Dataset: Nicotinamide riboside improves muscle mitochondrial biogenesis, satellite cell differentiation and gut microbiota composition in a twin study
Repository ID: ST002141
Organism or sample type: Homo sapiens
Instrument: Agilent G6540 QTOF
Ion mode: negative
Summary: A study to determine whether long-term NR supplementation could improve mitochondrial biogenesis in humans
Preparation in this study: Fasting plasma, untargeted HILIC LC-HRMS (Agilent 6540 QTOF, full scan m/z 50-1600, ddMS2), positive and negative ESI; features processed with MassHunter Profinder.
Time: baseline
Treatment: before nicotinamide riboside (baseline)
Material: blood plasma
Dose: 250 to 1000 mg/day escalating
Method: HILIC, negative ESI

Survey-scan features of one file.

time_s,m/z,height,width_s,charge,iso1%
614,318.988,7.9e2,20,-,-
615,470.990,9.2e2,9,-,-
615,226.994,9.1e2,30,-,-
615,513.000,7.7e2,7,-,-
615,422.998,7.8e2,16,-,-
615,464.998,7.8e2,10,-,-
617,424.992,8.3e2,13,-,-
617,376.990,7.9e2,14,-,-
617,607.002,8.4e2,20,-,-
618,367.000,9.0e2,7,-,-
618,596.999,8.3e2,47,-,-
618,452.995,9.2e2,8,-,-
618,498.999,8.7e2,34,-,-
619,386.991,8.4e2,4,-,-
619,468.993,8.3e2,8,-,-
620,418.994,1.0e3,15,-,-
620,416.998,9.6e2,39,-,-
620,391.001,8.3e2,5,-,-
620,522.996,7.9e2,43,-,-
621,374.993,1.1e3,12,-,-
621,438.995,7.9e2,5,-,-
621,496.997,7.8e2,7,-,-
621,668.998,1.0e3,9,-,-
621,775.003,8.3e2,9,-,-
621,450.996,8.0e2,32,-,-
622,681.002,7.9e2,32,-,-
623,388.994,7.9e2,16,-,-
623,276.992,1.1e3,18,-,-
623,372.997,8.7e2,12,-,-
623,230.990,8.6e2,6,-,-
623,180.989,8.2e2,15,-,-
624,494.984,9.4e2,6,-,-
624,394.988,8.0e2,6,-,-
625,180.974,8.4e2,20,-,-
625,280.985,7.6e2,32,-,-
625,119.036,9.6e2,4,-,-
625,516.995,8.4e2,20,-,-
625,532.989,7.9e2,6,-,-
626,501.000,8.3e2,7,-,-
626,482.997,7.7e2,12,-,-
